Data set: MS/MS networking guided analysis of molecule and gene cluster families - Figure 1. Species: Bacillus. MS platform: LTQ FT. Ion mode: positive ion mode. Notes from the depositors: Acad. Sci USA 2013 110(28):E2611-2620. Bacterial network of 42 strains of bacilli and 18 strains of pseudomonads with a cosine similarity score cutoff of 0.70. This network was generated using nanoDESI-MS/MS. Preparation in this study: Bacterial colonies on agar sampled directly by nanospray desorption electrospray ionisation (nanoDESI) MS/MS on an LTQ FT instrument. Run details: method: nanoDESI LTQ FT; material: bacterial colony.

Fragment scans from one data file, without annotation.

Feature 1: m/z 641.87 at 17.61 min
510.221 [0.16]
527.211 [0.15]
543.109 [0.18]
552.087 [0.14]
557.065 [0.15]
568.763 [0.16]
580.341 [0.15]
581.190 [0.19]
583.117 [0.17]
595.421 [0.34]
596.516 [0.28]
597.429 [0.23]
598.353 [0.21]
605.299 [0.15]
622.492 [0.54]
623.460 [1.00]
624.375 [0.73]
625.496 [0.27]

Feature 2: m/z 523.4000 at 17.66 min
393.329 [0.03]
435.880 [0.03]
437.142 [0.05]
450.412 [0.04]
451.412 [0.05]
463.352 [0.03]
464.519 [0.04]
469.451 [0.04]
476.665 [0.04]
477.413 [0.08]
478.338 [0.03]
479.339 [0.04]
480.342 [0.04]
486.679 [0.09]
495.546 [0.03]
504.552 [1.00]
505.513 [0.72]
506.481 [0.42]

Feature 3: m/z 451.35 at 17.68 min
226.232 [0.02]
268.276 [0.02]
283.318 [0.02]
322.317 [0.03]
323.288 [0.02]
378.361 [0.03]
390.426 [0.03]
392.403 [0.06]
403.453 [0.03]
406.337 [0.03]
407.243 [0.02]
408.503 [0.02]
414.454 [0.04]
415.462 [0.12]
420.256 [0.03]
421.404 [0.02]
432.482 [1.00]
433.475 [0.31]

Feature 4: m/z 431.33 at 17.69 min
163.199 [0.05]
203.189 [0.04]
245.310 [0.03]
277.323 [0.03]
287.340 [0.03]
301.287 [0.04]
311.259 [0.06]
317.395 [0.03]
318.311 [0.04]
331.300 [0.03]
359.429 [0.03]
384.453 [0.05]
385.368 [0.06]
395.438 [0.20]
402.440 [0.04]
412.471 [1.00]
413.494 [0.99]
415.493 [0.03]

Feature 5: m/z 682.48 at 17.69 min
373.274 [0.08]
467.531 [0.09]
511.479 [0.12]
513.723 [0.08]
524.725 [0.09]
539.531 [0.11]
569.321 [0.10]
581.681 [0.08]
593.529 [0.10]
595.411 [0.08]
623.078 [0.09]
637.558 [0.15]
639.625 [0.12]
647.071 [0.08]
647.822 [0.08]
663.681 [0.54]
664.638 [1.00]
665.613 [0.94]

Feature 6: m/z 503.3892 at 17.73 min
278.319 [0.05]
361.309 [0.07]
373.327 [0.05]
374.193 [0.05]
375.461 [0.07]
389.657 [0.05]
417.277 [0.05]
419.370 [0.04]
431.512 [0.04]
444.698 [0.06]
445.479 [0.05]
456.339 [0.06]
459.511 [0.06]
460.470 [0.05]
466.762 [0.09]
484.556 [1.00]
485.489 [0.99]
486.527 [0.50]

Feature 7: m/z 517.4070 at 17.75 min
373.316 [0.07]
387.086 [0.05]
429.376 [0.05]
443.483 [0.09]
455.402 [0.08]
456.448 [0.06]
457.487 [0.10]
458.469 [0.06]
467.325 [0.07]
469.449 [0.19]
470.336 [0.08]
472.474 [0.07]
478.454 [0.07]
479.671 [0.08]
486.706 [0.06]
496.495 [0.75]
497.532 [1.00]
498.537 [0.50]

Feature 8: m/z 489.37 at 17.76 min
345.302 [0.04]
359.426 [0.04]
361.397 [0.05]
363.422 [0.04]
375.458 [0.06]
376.457 [0.04]
389.465 [0.04]
390.272 [0.05]
415.319 [0.04]
417.422 [0.06]
430.424 [0.06]
431.437 [0.10]
432.481 [0.06]
442.522 [0.07]
443.430 [0.11]
444.463 [0.06]
471.518 [1.00]
472.544 [0.52]

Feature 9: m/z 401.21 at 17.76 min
190.242 [0.06]
246.079 [0.10]
271.177 [0.12]
274.244 [0.05]
287.168 [0.10]
302.256 [0.07]
316.755 [0.07]
326.138 [0.06]
330.409 [0.05]
340.329 [0.06]
342.338 [0.07]
357.392 [0.05]
359.420 [0.05]
371.254 [0.10]
382.281 [1.00]
383.276 [0.47]
384.403 [0.09]
385.395 [0.07]

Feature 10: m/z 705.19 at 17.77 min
525.275 [0.12]
534.446 [0.13]
543.215 [0.39]
559.316 [0.13]
561.052 [0.13]
585.137 [0.15]
587.453 [0.12]
588.362 [0.10]
637.021 [0.11]
645.382 [0.30]
657.770 [0.17]
658.645 [0.11]
659.501 [0.25]
660.627 [0.17]
685.593 [0.44]
686.567 [1.00]
687.600 [0.91]
688.515 [0.32]

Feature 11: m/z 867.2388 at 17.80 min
525.157 [0.16]
527.164 [0.07]
543.238 [0.27]
687.163 [0.28]
689.385 [0.08]
705.306 [0.77]
706.310 [0.22]
747.271 [0.09]
776.678 [0.08]
805.820 [0.07]
807.232 [1.00]
808.277 [0.33]
819.824 [0.06]
821.590 [0.15]
822.617 [0.08]
847.872 [0.55]
849.152 [0.94]
850.270 [0.40]

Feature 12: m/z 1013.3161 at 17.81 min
347.172 [0.12]
509.256 [0.37]
527.242 [0.25]
629.283 [0.07]
671.317 [0.43]
672.378 [0.11]
689.248 [0.64]
690.390 [0.17]
791.297 [0.10]
833.307 [0.50]
834.413 [0.17]
851.298 [0.94]
852.298 [0.26]
893.333 [0.13]
953.344 [1.00]
954.335 [0.35]
995.297 [0.14]
996.443 [0.06]

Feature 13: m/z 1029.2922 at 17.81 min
525.191 [0.03]
543.279 [0.03]
687.222 [0.08]
705.167 [0.22]
706.295 [0.05]
849.218 [0.20]
850.253 [0.04]
867.290 [0.49]
868.310 [0.13]
908.273 [0.04]
909.373 [0.08]
910.397 [0.03]
939.462 [0.03]
969.242 [1.00]
970.413 [0.41]
1009.980 [0.21]
1011.237 [0.38]
1012.223 [0.09]

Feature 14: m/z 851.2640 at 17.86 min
347.252 [0.20]
365.205 [0.06]
467.199 [0.06]
509.206 [0.57]
510.173 [0.05]
527.254 [0.59]
528.377 [0.06]
629.282 [0.09]
671.249 [0.63]
672.236 [0.08]
689.320 [1.00]
690.365 [0.15]
731.298 [0.07]
791.312 [0.88]
792.342 [0.19]
831.833 [0.06]
832.677 [0.06]
833.354 [0.15]

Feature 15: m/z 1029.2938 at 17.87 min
511.294 [0.04]
688.260 [0.07]
705.323 [0.10]
706.256 [0.12]
707.272 [0.05]
850.126 [0.21]
851.485 [0.07]
867.428 [0.17]
868.262 [0.38]
869.407 [0.22]
970.281 [1.00]
971.276 [0.43]
983.723 [0.07]
985.065 [0.05]
986.064 [0.08]
1011.865 [0.52]
1012.841 [0.47]
1014.034 [0.20]

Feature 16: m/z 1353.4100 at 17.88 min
849.242 [0.05]
867.289 [0.13]
969.339 [0.05]
1011.296 [0.13]
1029.295 [0.38]
1030.377 [0.11]
1131.400 [0.08]
1173.416 [0.21]
1174.450 [0.10]
1191.398 [0.51]
1192.344 [0.23]
1233.349 [0.17]
1293.384 [1.00]
1294.352 [0.52]
1333.286 [0.14]
1334.128 [0.15]
1335.401 [0.16]
1336.399 [0.06]

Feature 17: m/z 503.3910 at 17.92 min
373.428 [0.04]
374.259 [0.04]
387.466 [0.04]
400.986 [0.06]
417.655 [0.05]
429.446 [0.07]
441.527 [0.13]
443.359 [0.09]
444.428 [0.05]
454.684 [0.09]
455.481 [0.08]
456.436 [0.06]
457.414 [0.08]
458.444 [0.05]
472.396 [0.04]
482.475 [0.75]
483.439 [1.00]
484.505 [0.50]

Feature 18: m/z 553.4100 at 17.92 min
453.312 [0.04]
492.585 [0.04]
493.590 [0.04]
494.580 [0.04]
495.426 [0.04]
499.509 [0.04]
506.581 [0.06]
507.437 [0.04]
508.479 [0.04]
509.482 [0.04]
516.597 [0.10]
517.506 [0.07]
525.585 [0.04]
533.991 [0.08]
534.610 [1.00]
535.488 [0.47]
536.639 [0.15]
543.270 [0.04]

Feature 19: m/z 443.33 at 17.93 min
231.281 [0.05]
315.307 [0.11]
316.377 [0.07]
317.162 [0.07]
325.380 [0.04]
346.343 [0.04]
383.774 [0.08]
385.439 [0.08]
397.189 [0.08]
398.377 [0.05]
399.263 [0.04]
400.405 [0.06]
414.692 [0.04]
424.455 [0.86]
425.434 [1.00]
426.458 [0.59]
433.728 [0.04]
434.874 [0.04]

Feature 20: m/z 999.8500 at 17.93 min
522.594 [0.06]
841.608 [0.07]
867.506 [0.08]
884.532 [0.06]
914.023 [0.07]
937.736 [0.10]
939.639 [0.08]
952.267 [0.07]
953.233 [0.12]
953.951 [0.09]
954.825 [0.13]
962.080 [0.07]
963.160 [0.09]
964.275 [0.07]
979.836 [0.95]
980.977 [1.00]
982.019 [0.19]
982.960 [0.21]

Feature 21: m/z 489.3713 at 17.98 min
319.244 [0.03]
371.440 [0.03]
383.116 [0.03]
387.443 [0.06]
391.104 [0.03]
401.454 [0.03]
416.509 [0.05]
427.405 [0.04]
429.388 [0.04]
441.531 [0.07]
443.531 [0.05]
450.446 [0.04]
457.531 [0.04]
458.443 [0.03]
468.506 [0.87]
469.504 [1.00]
486.158 [0.03]
486.836 [0.03]

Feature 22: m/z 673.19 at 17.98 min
510.417 [0.11]
513.457 [0.11]
528.558 [0.11]
543.547 [0.16]
557.338 [0.13]
585.511 [0.11]
599.543 [0.10]
611.537 [0.10]
613.627 [0.20]
614.626 [0.13]
625.493 [0.23]
626.612 [0.17]
627.576 [0.22]
628.532 [0.13]
629.553 [0.14]
653.593 [0.75]
654.594 [1.00]
655.705 [0.84]

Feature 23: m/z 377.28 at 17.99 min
260.270 [0.05]
279.177 [0.06]
302.230 [0.14]
316.312 [0.05]
319.330 [0.20]
320.181 [0.07]
321.391 [0.07]
330.852 [0.11]
331.715 [0.08]
333.221 [0.05]
334.347 [0.07]
341.363 [0.06]
342.339 [0.07]
346.353 [0.06]
347.414 [0.16]
358.406 [0.83]
359.267 [1.00]
360.398 [0.21]

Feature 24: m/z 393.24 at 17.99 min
223.176 [0.07]
234.848 [0.08]
293.363 [0.12]
323.303 [0.07]
330.235 [0.08]
333.231 [0.10]
334.241 [0.11]
335.332 [0.11]
346.422 [0.11]
347.342 [0.15]
348.319 [0.14]
349.165 [0.18]
350.053 [0.07]
362.265 [0.07]
363.162 [0.10]
374.248 [0.88]
375.339 [1.00]
376.389 [0.28]

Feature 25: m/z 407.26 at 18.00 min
214.921 [0.11]
245.186 [0.15]
277.324 [0.08]
293.320 [0.10]
307.300 [0.07]
334.374 [0.08]
346.059 [0.09]
347.327 [0.19]
360.253 [0.13]
361.327 [0.13]
362.205 [0.23]
363.267 [0.27]
370.449 [0.09]
376.165 [0.13]
377.235 [0.11]
388.270 [1.00]
389.212 [0.52]
390.206 [0.12]

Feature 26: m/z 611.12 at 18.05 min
367.247 [0.08]
482.372 [0.08]
495.394 [0.08]
508.178 [0.08]
509.492 [0.08]
520.172 [0.12]
539.124 [0.08]
548.333 [0.08]
550.781 [0.10]
563.756 [0.08]
564.500 [0.14]
565.462 [0.11]
566.326 [0.16]
567.471 [0.08]
574.411 [0.10]
591.655 [0.27]
592.491 [1.00]
593.541 [0.90]

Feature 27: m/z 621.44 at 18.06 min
501.226 [0.08]
503.395 [0.09]
530.115 [0.15]
531.348 [0.13]
532.352 [0.10]
549.468 [0.12]
560.378 [0.12]
561.398 [0.11]
562.445 [0.10]
573.480 [0.11]
574.483 [0.16]
575.492 [0.22]
576.433 [0.14]
577.279 [0.13]
584.394 [0.07]
602.436 [1.00]
603.407 [0.89]
604.415 [0.37]

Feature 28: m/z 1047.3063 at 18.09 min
867.238 [0.08]
868.285 [0.05]
884.410 [0.06]
918.570 [0.07]
984.598 [0.06]
986.325 [0.08]
987.489 [0.08]
998.817 [0.05]
999.882 [0.07]
1000.811 [0.06]
1001.779 [0.08]
1002.520 [0.15]
1003.494 [0.05]
1010.626 [0.06]
1011.516 [0.06]
1027.823 [0.50]
1028.575 [1.00]
1029.638 [0.58]

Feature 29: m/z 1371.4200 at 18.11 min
866.204 [0.05]
867.245 [0.07]
1027.398 [0.06]
1028.412 [0.07]
1029.335 [0.18]
1030.381 [0.09]
1189.436 [0.06]
1190.507 [0.07]
1191.343 [0.22]
1192.375 [0.08]
1207.327 [0.15]
1249.406 [0.08]
1309.499 [0.12]
1310.488 [0.08]
1326.580 [0.07]
1351.409 [1.00]
1352.452 [0.57]
1353.415 [0.33]

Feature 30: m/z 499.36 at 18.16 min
370.203 [0.08]
379.285 [0.06]
399.252 [0.06]
409.183 [0.06]
410.142 [0.07]
437.304 [0.07]
438.225 [0.05]
439.361 [0.08]
441.465 [0.06]
452.436 [0.07]
453.392 [0.07]
454.329 [0.09]
455.341 [0.12]
456.201 [0.06]
463.310 [0.05]
480.331 [0.67]
481.311 [1.00]
482.351 [0.37]

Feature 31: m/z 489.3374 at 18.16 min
357.234 [0.06]
365.206 [0.07]
366.435 [0.06]
373.210 [0.09]
394.068 [0.13]
395.207 [0.18]
422.374 [0.07]
424.279 [0.07]
427.475 [0.07]
439.269 [0.17]
440.346 [0.14]
441.356 [0.12]
442.270 [0.07]
456.380 [0.07]
466.352 [0.75]
467.374 [1.00]
468.389 [0.54]
484.573 [0.09]

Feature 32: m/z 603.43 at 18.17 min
474.349 [0.06]
475.377 [0.10]
487.293 [0.07]
488.091 [0.15]
489.257 [0.11]
490.112 [0.07]
517.524 [0.07]
542.404 [0.07]
543.498 [0.09]
544.506 [0.10]
545.480 [0.07]
556.411 [0.11]
557.449 [0.18]
558.416 [0.13]
559.365 [0.12]
584.339 [0.64]
585.464 [1.00]
586.474 [0.33]

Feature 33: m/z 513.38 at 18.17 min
384.227 [0.09]
385.356 [0.12]
392.092 [0.09]
393.147 [0.09]
423.334 [0.07]
451.386 [0.06]
452.102 [0.11]
453.264 [0.11]
456.405 [0.06]
467.253 [0.17]
468.221 [0.09]
469.309 [0.13]
470.166 [0.08]
477.288 [0.10]
484.258 [0.06]
494.415 [0.79]
495.419 [1.00]
496.385 [0.50]

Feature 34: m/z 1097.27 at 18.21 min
865.857 [0.10]
921.817 [0.10]
936.135 [0.11]
951.565 [0.10]
953.347 [0.09]
981.889 [0.15]
995.747 [0.13]
1014.921 [0.10]
1035.708 [0.22]
1036.989 [0.13]
1038.855 [0.10]
1049.871 [0.37]
1051.896 [0.12]
1060.005 [0.10]
1061.044 [0.15]
1077.874 [1.00]
1078.796 [0.60]
1079.618 [0.46]

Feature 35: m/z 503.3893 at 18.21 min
374.946 [0.05]
377.328 [0.06]
392.457 [0.05]
403.487 [0.06]
405.405 [0.05]
415.342 [0.05]
433.315 [0.09]
445.475 [0.12]
446.381 [0.06]
447.456 [0.08]
458.294 [0.11]
459.382 [0.19]
460.393 [0.07]
461.390 [0.11]
469.438 [0.12]
486.481 [1.00]
487.460 [0.92]
488.515 [0.47]

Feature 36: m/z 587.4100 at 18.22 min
431.349 [0.07]
459.446 [0.09]
472.196 [0.09]
473.373 [0.09]
487.432 [0.06]
513.560 [0.06]
514.719 [0.08]
526.517 [0.08]
527.391 [0.09]
528.359 [0.05]
529.439 [0.07]
540.777 [0.08]
541.543 [0.16]
542.406 [0.10]
543.553 [0.06]
568.408 [0.60]
569.453 [1.00]
570.468 [0.29]

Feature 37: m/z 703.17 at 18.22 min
573.334 [0.15]
574.529 [0.14]
581.577 [0.13]
583.194 [0.16]
587.380 [0.15]
613.482 [0.17]
641.333 [0.14]
642.324 [0.19]
643.522 [0.17]
655.635 [0.18]
657.468 [0.33]
658.533 [0.15]
659.438 [0.23]
666.371 [0.14]
683.516 [0.72]
684.610 [1.00]
685.452 [0.62]
686.298 [0.50]

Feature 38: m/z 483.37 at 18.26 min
140.133 [0.05]
321.255 [0.05]
336.168 [0.07]
355.292 [0.06]
383.343 [0.07]
393.260 [0.05]
394.221 [0.05]
422.314 [0.08]
423.223 [0.12]
425.384 [0.07]
436.339 [0.08]
437.343 [0.21]
438.263 [0.15]
439.350 [0.12]
447.287 [0.17]
464.418 [1.00]
465.368 [0.90]
466.357 [0.33]

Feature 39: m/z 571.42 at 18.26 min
442.362 [0.09]
455.286 [0.04]
470.264 [0.05]
480.162 [0.05]
499.736 [0.10]
509.299 [0.04]
510.261 [0.21]
511.387 [0.11]
513.372 [0.10]
525.416 [0.07]
526.218 [0.06]
527.267 [0.14]
534.264 [0.07]
535.396 [0.08]
540.368 [0.05]
552.387 [0.80]
553.402 [1.00]
554.531 [0.16]

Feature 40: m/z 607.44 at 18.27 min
487.136 [0.08]
489.400 [0.10]
491.529 [0.09]
517.198 [0.10]
546.277 [0.15]
547.394 [0.21]
548.430 [0.09]
549.577 [0.09]
559.454 [0.08]
560.519 [0.19]
561.427 [0.17]
562.444 [0.13]
563.451 [0.14]
571.445 [0.10]
587.918 [0.08]
588.528 [0.85]
589.448 [1.00]
590.370 [0.26]

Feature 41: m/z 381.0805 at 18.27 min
188.150 [0.10]
203.184 [0.13]
230.119 [0.06]
237.023 [0.06]
254.307 [0.09]
321.314 [0.09]
322.301 [0.13]
323.126 [0.19]
324.178 [0.06]
325.151 [0.06]
336.146 [0.07]
337.110 [0.12]
338.337 [0.14]
339.223 [0.12]
340.247 [0.06]
364.192 [0.59]
365.226 [1.00]
366.074 [0.66]

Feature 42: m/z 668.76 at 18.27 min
465.205 [0.12]
509.244 [0.10]
527.308 [0.30]
539.370 [0.15]
550.240 [0.12]
551.223 [0.11]
569.201 [0.11]
577.455 [0.14]
579.395 [0.14]
607.236 [0.18]
609.357 [0.14]
621.466 [0.27]
623.398 [0.23]
624.373 [0.19]
631.523 [0.10]
649.382 [1.00]
650.363 [0.98]
651.397 [0.63]

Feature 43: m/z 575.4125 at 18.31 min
335.324 [0.06]
449.416 [0.07]
461.367 [0.09]
463.381 [0.06]
475.385 [0.07]
516.348 [0.07]
517.434 [0.12]
518.455 [0.08]
519.388 [0.07]
529.594 [0.12]
530.676 [0.14]
531.527 [0.15]
532.343 [0.09]
533.418 [0.16]
540.462 [0.07]
558.469 [0.82]
559.430 [1.00]
560.449 [0.19]

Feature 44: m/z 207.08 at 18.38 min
96.980 [0.13]
107.095 [0.11]
119.122 [0.23]
122.138 [0.59]
123.069 [0.10]
135.124 [0.42]
147.966 [0.10]
148.866 [0.18]
151.902 [0.08]
158.112 [0.14]
164.060 [0.14]
170.139 [0.11]
174.206 [0.11]
178.226 [0.15]
187.027 [0.08]
188.135 [0.59]
189.109 [1.00]
191.193 [0.07]

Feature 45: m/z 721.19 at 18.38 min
591.328 [0.11]
602.416 [0.12]
603.406 [0.13]
604.477 [0.13]
620.138 [0.11]
629.635 [0.13]
659.455 [0.12]
660.311 [0.13]
661.376 [0.14]
673.635 [0.16]
675.332 [0.21]
676.441 [0.29]
677.429 [0.22]
684.381 [0.14]
701.520 [0.76]
702.502 [1.00]
703.390 [0.96]
704.416 [0.32]

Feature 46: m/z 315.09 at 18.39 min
196.129 [0.14]
200.251 [0.06]
214.081 [0.73]
224.245 [0.06]
229.243 [0.10]
239.234 [0.09]
242.288 [0.08]
243.127 [0.13]
248.103 [0.06]
270.306 [0.14]
279.345 [0.08]
280.054 [0.07]
294.125 [0.06]
296.155 [1.00]
297.176 [0.35]
298.171 [0.16]
306.709 [0.12]
312.142 [0.11]

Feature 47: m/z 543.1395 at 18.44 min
363.087 [0.15]
381.158 [0.23]
382.246 [0.07]
383.471 [0.08]
457.426 [0.10]
474.362 [0.07]
481.465 [0.07]
482.415 [0.06]
483.362 [0.18]
495.905 [0.08]
497.248 [0.18]
498.247 [0.17]
499.335 [0.07]
500.323 [0.06]
523.734 [0.24]
524.637 [0.44]
525.405 [1.00]
526.354 [0.36]

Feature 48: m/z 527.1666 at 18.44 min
185.121 [0.03]
203.226 [0.03]
305.242 [0.04]
347.202 [0.65]
348.283 [0.07]
365.302 [1.00]
366.333 [0.08]
407.204 [0.03]
437.285 [0.01]
467.251 [0.40]
468.249 [0.06]
508.678 [0.03]
509.293 [0.18]
510.241 [0.04]

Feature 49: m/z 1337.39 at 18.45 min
509.248 [0.15]
671.283 [0.27]
689.285 [0.18]
833.345 [0.33]
851.296 [0.41]
953.358 [0.11]
995.364 [0.37]
996.338 [0.14]
1013.358 [0.71]
1014.367 [0.21]
1115.356 [0.11]
1157.307 [0.45]
1158.352 [0.19]
1175.412 [0.88]
1176.430 [0.40]
1217.419 [0.18]
1277.395 [1.00]
1278.407 [0.49]

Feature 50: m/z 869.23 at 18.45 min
525.226 [0.14]
543.239 [0.24]
687.266 [0.33]
688.502 [0.16]
689.396 [0.17]
705.271 [0.73]
706.246 [0.36]
707.214 [0.24]
806.700 [0.10]
807.302 [1.00]
808.235 [0.56]
809.240 [0.22]
810.243 [0.08]
823.179 [0.19]
849.341 [0.45]
850.302 [0.43]
851.341 [0.58]
852.339 [0.09]

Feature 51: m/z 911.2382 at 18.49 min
587.117 [0.11]
795.158 [0.09]
825.844 [0.09]
836.022 [0.11]
850.276 [0.12]
851.252 [0.16]
852.307 [0.16]
863.837 [0.13]
864.807 [0.10]
865.632 [0.18]
866.450 [0.18]
867.504 [0.13]
874.290 [0.15]
875.179 [0.10]
879.645 [0.10]
891.631 [1.00]
892.521 [0.95]
893.396 [0.75]

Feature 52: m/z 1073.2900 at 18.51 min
475.652 [0.14]
593.357 [0.17]
640.432 [0.16]
748.430 [0.14]
847.819 [0.19]
889.192 [0.15]
915.692 [0.14]
982.289 [0.22]
999.760 [0.21]
1026.834 [0.16]
1027.899 [0.19]
1029.803 [0.16]
1037.420 [0.35]
1053.688 [0.40]
1054.386 [1.00]
1055.223 [0.85]
1056.012 [0.71]
1056.869 [0.44]

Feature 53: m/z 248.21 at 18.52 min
111.992 [0.08]
159.173 [0.06]
173.007 [0.11]
174.864 [0.12]
175.976 [0.05]
177.204 [0.06]
180.789 [0.09]
187.095 [0.05]
201.103 [0.24]
203.050 [0.10]
204.062 [0.07]
204.993 [0.07]
212.204 [0.05]
217.124 [0.07]
219.163 [0.09]
229.089 [0.54]
230.227 [1.00]
231.245 [0.19]

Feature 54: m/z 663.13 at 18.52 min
533.437 [0.14]
535.152 [0.16]
543.516 [0.15]
551.170 [0.12]
572.135 [0.17]
573.263 [0.22]
575.290 [0.11]
578.135 [0.13]
589.722 [0.11]
603.502 [0.15]
615.470 [0.16]
616.266 [0.16]
617.531 [0.18]
618.390 [0.25]
619.447 [0.21]
643.594 [1.00]
644.538 [0.87]
645.539 [0.61]

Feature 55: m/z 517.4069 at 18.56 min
363.331 [0.04]
417.329 [0.06]
434.414 [0.04]
447.466 [0.08]
448.479 [0.05]
459.513 [0.05]
460.485 [0.08]
461.409 [0.08]
471.384 [0.07]
473.453 [0.14]
474.514 [0.08]
475.414 [0.10]
482.698 [0.06]
483.500 [0.08]
484.541 [0.04]
500.492 [0.70]
501.477 [1.00]
502.568 [0.48]

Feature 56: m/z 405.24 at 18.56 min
123.133 [0.19]
149.180 [0.27]
197.161 [0.14]
211.039 [0.11]
247.208 [0.13]
277.260 [0.18]
284.294 [0.23]
309.165 [0.15]
321.389 [0.31]
334.258 [0.17]
336.360 [0.27]
359.221 [0.16]
362.314 [0.16]
379.215 [0.19]
386.343 [0.50]
387.360 [1.00]
388.285 [0.25]
389.435 [0.14]

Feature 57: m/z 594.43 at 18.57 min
463.421 [0.06]
477.476 [0.06]
493.414 [0.05]
503.332 [0.05]
531.346 [0.07]
533.405 [0.10]
534.439 [0.06]
535.441 [0.11]
547.441 [0.14]
548.514 [0.13]
549.380 [0.18]
550.341 [0.09]
551.429 [0.08]
558.701 [0.08]
563.291 [0.07]
575.479 [1.00]
576.567 [0.82]
577.455 [0.38]

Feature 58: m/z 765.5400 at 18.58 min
666.917 [0.14]
677.069 [0.22]
682.266 [0.14]
690.754 [0.21]
692.798 [0.20]
703.048 [0.16]
704.474 [0.20]
718.759 [0.14]
720.265 [0.23]
722.358 [0.15]
729.613 [0.20]
730.553 [0.15]
734.296 [0.20]
736.309 [0.15]
746.423 [1.00]
747.053 [0.74]
747.674 [0.66]
748.464 [0.99]

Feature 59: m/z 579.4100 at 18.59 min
450.328 [0.06]
451.471 [0.05]
463.459 [0.05]
476.333 [0.05]
479.437 [0.05]
517.537 [0.06]
518.627 [0.05]
519.510 [0.06]
521.505 [0.05]
532.579 [0.11]
533.531 [0.07]
534.503 [0.07]
535.417 [0.05]
542.562 [0.05]
543.446 [0.09]
560.568 [1.00]
561.567 [0.66]
562.549 [0.19]

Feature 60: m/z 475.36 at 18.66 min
347.283 [0.06]
374.694 [0.04]
389.252 [0.04]
402.481 [0.04]
403.373 [0.06]
415.388 [0.05]
428.310 [0.05]
429.345 [0.10]
430.347 [0.07]
431.397 [0.13]
432.398 [0.05]
439.483 [0.07]
444.465 [0.05]
445.405 [0.09]
446.466 [0.04]
456.457 [1.00]
457.404 [0.97]
458.406 [0.25]

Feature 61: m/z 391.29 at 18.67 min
149.048 [1.00]
167.078 [0.22]
263.262 [0.06]
277.301 [0.08]
279.313 [0.22]
319.265 [0.09]
331.173 [0.09]
333.228 [0.13]
334.215 [0.05]
344.102 [0.06]
345.323 [0.15]
346.234 [0.14]
347.220 [0.14]
348.309 [0.13]
361.275 [0.12]
372.348 [0.58]
373.314 [0.87]
374.301 [0.49]

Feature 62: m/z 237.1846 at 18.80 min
85.056 [0.04]
107.125 [0.02]
113.137 [0.03]
119.147 [0.07]
121.156 [0.03]
131.115 [0.02]
137.075 [0.01]
145.118 [0.15]
159.150 [0.12]
161.168 [0.23]
173.100 [0.04]
191.200 [0.06]
192.219 [0.02]
195.170 [0.02]
201.205 [1.00]
218.200 [0.13]
219.211 [0.63]
220.217 [0.03]

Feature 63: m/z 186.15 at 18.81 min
107.038 [0.02]
113.115 [0.01]
129.143 [0.02]
131.131 [0.01]
138.020 [0.05]
139.106 [0.21]
140.054 [0.04]
141.110 [0.02]
143.142 [0.02]
144.069 [0.03]
145.129 [0.03]
157.187 [0.07]
159.049 [0.01]
167.109 [0.59]
169.067 [1.00]

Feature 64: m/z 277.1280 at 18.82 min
128.992 [0.08]
157.101 [0.06]
158.188 [0.06]
177.115 [0.04]
203.024 [1.00]
204.149 [0.12]
216.166 [0.04]
217.073 [0.07]
229.836 [0.14]
230.777 [0.58]
232.270 [0.18]
233.289 [0.05]
235.273 [0.27]
240.148 [0.06]
248.016 [0.08]
250.203 [0.07]
258.209 [0.63]
259.300 [0.63]

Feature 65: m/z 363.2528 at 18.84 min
217.184 [0.07]
263.315 [0.09]
277.262 [0.08]
278.349 [0.06]
287.224 [0.06]
293.216 [0.05]
302.373 [0.07]
305.344 [0.23]
316.176 [0.06]
317.305 [0.12]
318.315 [0.08]
319.348 [0.16]
328.346 [0.05]
333.413 [0.07]
344.321 [0.57]
345.322 [1.00]
346.329 [0.47]
354.309 [0.05]

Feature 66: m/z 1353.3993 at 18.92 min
689.398 [0.16]
867.367 [0.15]
1011.327 [0.16]
1029.296 [0.35]
1030.365 [0.19]
1031.367 [0.10]
1173.356 [0.30]
1174.402 [0.15]
1191.333 [0.62]
1192.416 [0.34]
1193.393 [0.15]
1233.226 [0.12]
1293.404 [1.00]
1294.393 [0.60]
1295.387 [0.34]
1335.353 [0.16]
1336.416 [0.14]
1337.353 [0.09]

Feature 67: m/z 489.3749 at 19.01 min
361.240 [0.04]
419.345 [0.04]
431.427 [0.03]
432.407 [0.04]
433.464 [0.08]
437.456 [0.04]
444.504 [0.08]
445.400 [0.11]
446.514 [0.05]
447.459 [0.05]
454.655 [0.04]
455.504 [0.13]
456.525 [0.07]
460.430 [0.03]
461.468 [0.06]
472.511 [0.98]
473.462 [1.00]
474.480 [0.37]

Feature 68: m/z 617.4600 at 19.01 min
532.173 [0.09]
542.648 [0.09]
543.610 [0.08]
545.603 [0.07]
549.205 [0.13]
556.489 [0.08]
557.473 [0.10]
558.596 [0.12]
559.436 [0.15]
569.769 [0.09]
570.657 [0.17]
571.543 [0.24]
572.461 [0.16]
573.516 [0.17]
574.614 [0.07]
598.552 [0.61]
599.524 [1.00]
600.579 [0.39]

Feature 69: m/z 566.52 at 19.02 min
351.377 [0.05]
437.447 [0.05]
449.706 [0.06]
463.407 [0.04]
491.381 [0.06]
497.155 [0.06]
503.486 [0.08]
505.586 [0.07]
507.458 [0.12]
518.399 [0.05]
519.413 [0.16]
520.725 [0.06]
521.486 [0.06]
529.391 [0.07]
530.458 [0.08]
547.473 [1.00]
548.568 [0.58]
549.521 [0.18]

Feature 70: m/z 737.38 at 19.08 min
482.419 [0.07]
624.884 [0.07]
653.413 [0.07]
663.241 [0.07]
668.985 [0.10]
675.392 [0.13]
677.612 [0.08]
679.539 [0.11]
690.456 [0.08]
691.343 [0.18]
692.452 [0.13]
693.460 [0.21]
694.376 [0.08]
701.476 [0.09]
718.105 [0.25]
718.898 [0.49]
719.617 [1.00]
720.541 [0.62]

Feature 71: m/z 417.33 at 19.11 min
135.031 [0.05]
149.175 [0.08]
163.097 [0.07]
273.196 [0.07]
290.342 [0.07]
327.081 [0.11]
327.991 [0.07]
329.326 [0.07]
348.273 [0.05]
349.174 [0.05]
357.200 [0.08]
358.310 [0.05]
371.231 [0.14]
372.248 [0.10]
373.282 [0.16]
374.416 [0.13]
398.351 [0.54]
399.341 [1.00]

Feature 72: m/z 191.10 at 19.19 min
88.084 [0.07]
97.120 [0.07]
109.039 [0.21]
111.925 [0.14]
115.073 [1.00]
117.060 [0.38]
119.004 [0.17]
119.885 [0.07]
122.063 [0.08]
126.166 [0.05]
129.073 [0.06]
137.022 [0.09]
146.134 [0.06]
149.108 [0.25]
155.067 [0.79]
163.201 [0.31]
174.196 [0.45]
175.089 [0.08]

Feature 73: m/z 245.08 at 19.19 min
120.138 [0.11]
123.122 [0.12]
153.197 [0.10]
162.178 [0.10]
163.061 [0.10]
169.164 [0.11]
171.197 [0.25]
172.199 [0.10]
175.190 [0.12]
185.132 [0.15]
187.171 [0.11]
189.223 [0.24]
191.113 [0.17]
199.182 [0.10]
203.218 [0.14]
209.266 [0.27]
227.289 [1.00]
228.193 [0.16]

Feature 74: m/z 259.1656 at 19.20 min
109.059 [0.09]
140.177 [0.18]
141.139 [0.30]
147.079 [0.23]
175.202 [1.00]
176.024 [0.12]
189.146 [0.21]
199.217 [0.22]
203.210 [0.10]
212.060 [0.08]
215.221 [0.07]
216.934 [0.14]
222.235 [0.12]
240.220 [0.77]
241.266 [0.93]
244.220 [0.11]
245.305 [0.07]
250.267 [0.07]
